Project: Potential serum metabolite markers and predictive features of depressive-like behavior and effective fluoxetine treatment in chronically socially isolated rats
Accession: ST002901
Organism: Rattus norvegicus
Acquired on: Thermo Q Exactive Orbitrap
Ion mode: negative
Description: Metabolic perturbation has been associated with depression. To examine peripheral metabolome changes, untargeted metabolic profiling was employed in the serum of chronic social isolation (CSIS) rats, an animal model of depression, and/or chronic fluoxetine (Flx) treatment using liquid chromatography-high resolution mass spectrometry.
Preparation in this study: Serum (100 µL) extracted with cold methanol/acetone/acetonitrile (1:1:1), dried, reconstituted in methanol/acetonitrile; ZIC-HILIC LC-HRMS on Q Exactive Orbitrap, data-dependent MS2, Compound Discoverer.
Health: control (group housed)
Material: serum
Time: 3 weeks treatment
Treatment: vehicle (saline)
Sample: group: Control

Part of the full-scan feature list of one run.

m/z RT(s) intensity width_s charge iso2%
92.0350 1078 7.7e5 23 - -
307.1510 1088 9.4e5 13 1 -
91.0043 1101 2.5e6 43 - -
92.0350 1108 7.6e5 23 - -
61.9882 1124 5.2e5 33 - -
89.0250 1128 3.6e7 27 - -
112.9870 1128 2.1e6 86 - -
87.0094 1128 1.2e6 33 - -
92.0351 1128 8.8e5 17 - -
103.0411 1128 5.4e5 377 - -
132.8691 1128 5.4e5 509 - -
91.0042 1131 2.6e6 13 - -
89.0250 1141 3.4e7 20 - -
92.0351 1141 8.9e5 30 - -
91.0043 1157 2.3e6 36 - -
87.0094 1157 1.2e6 30 - -
90.0284 1157 1.1e6 20 - -
112.9870 1184 1.9e6 99 - -
87.0094 1187 1.2e6 36 - -
90.0284 1187 1.2e6 13 - -
92.0351 1187 9.0e5 36 - -
89.0250 1204 3.4e7 17 1 -
174.9569 1207 4.5e6 40 1 1
92.0351 1207 8.8e5 23 - -
91.0043 1214 2.7e6 73 - -
89.0249 1220 3.3e7 13 1 -
90.0283 1220 1.1e6 13 - -
89.0250 1237 3.4e7 63 - -
87.0094 1237 1.2e6 30 - -
92.0351 1237 9.2e5 79 - -
91.0042 1256 2.2e6 13 - -
87.0094 1260 1.2e6 33 - -
90.0284 1260 1.1e6 63 - -
92.0350 1293 8.5e5 13 - -
89.0250 1296 3.3e7 26 1 1
91.0043 1306 3.0e6 53 - -
112.9870 1306 2.0e6 129 - -
87.0094 1313 1.2e6 40 - -
92.0351 1313 9.3e5 33 - -
89.0250 1319 3.4e7 23 - -
92.0351 1342 9.1e5 20 - -
87.0094 1349 1.2e6 23 - -
90.0284 1369 1.1e6 46 - -
190.9293 1375 3.0e6 36 1 1
146.9398 1375 1.2e6 36 1 -
92.0351 1375 8.8e5 30 - -
91.0043 1392 2.5e6 33 - -
87.0094 1395 1.2e6 46 - -
89.0250 1412 3.2e7 30 - -
91.0043 1412 2.7e6 39 - -
160.8430 1412 5.6e5 56 - -
91.0042 1421 2.3e6 13 - -
87.0094 1421 1.1e6 20 - -
89.0250 1428 3.2e7 10 1 1
89.0251 1438 3.1e7 20 1 1
112.9870 1441 1.8e6 50 - -
87.0094 1441 1.1e6 20 - -
92.0351 1441 9.5e5 89 - -
112.9870 1455 1.7e6 60 - -
89.0250 1468 3.2e7 60 - -
87.0094 1468 1.1e6 26 - -
92.0351 1474 8.2e5 17 - -
160.8430 1474 6.1e5 13 - -
91.0043 1481 2.6e6 146 - -
87.0094 1508 1.1e6 86 - -
89.0250 1521 2.9e7 40 1 -
61.9882 1527 5.2e5 17 - -
160.8430 1534 9.0e5 40 - -
162.8401 1534 8.6e5 99 - -
61.9882 1537 5.5e5 23 - -
61.9883 1554 5.6e5 17 - -
90.0284 1557 8.6e5 10 - -
160.8430 1574 1.2e6 33 - -
90.0284 1574 8.9e5 37 - -
92.0351 1574 7.1e5 33 - -
61.9882 1574 5.9e5 17 - -
91.0043 1584 1.6e6 20 - -
89.0250 1591 2.6e7 23 1 1
90.0283 1591 8.1e5 10 - -
87.0094 1597 8.9e5 37 - -
89.0251 1614 2.2e7 13 - -
87.0095 1614 7.8e5 17 - -
91.0042 1640 1.3e6 27 - -
160.8431 1650 2.2e6 114 1 98
187.8618 1650 1.3e6 124 1 60
149.9955 1650 6.6e5 400 - -
164.8370 1650 6.1e5 151 1 10
92.0351 1650 5.9e5 27 - -
89.0251 1657 2.3e7 24 1 -
90.0284 1667 6.4e5 65 - -
90.0283 1671 6.9e5 17 - -
61.9882 1674 5.2e5 17 - -
89.0251 1684 2.1e7 31 1 -
91.0043 1701 9.0e5 10 - -
160.8431 1708 1.3e6 44 - -
91.0043 1712 9.2e5 17 - -
197.8086 1712 8.5e5 95 1 45
195.8115 1712 6.7e5 95 1 -
61.9882 1715 5.6e5 51 - -
89.0250 1735 1.2e7 14 1 -
89.0250 1742 1.4e7 34 - -
91.0043 1746 6.4e5 44 - -
89.0250 1776 1.2e7 27 - -
61.9882 1780 7.2e5 48 - -
89.0250 1794 1.2e7 38 1 -
89.0251 1825 9.3e6 18 - -
89.0252 1864 7.8e6 14 - -
89.0250 1874 8.5e6 42 1 -
61.9883 1896 9.1e5 120 - -
61.9882 1934 1.2e6 53 - -
89.0250 1956 8.3e6 42 - -
61.9882 1966 1.3e6 35 - -
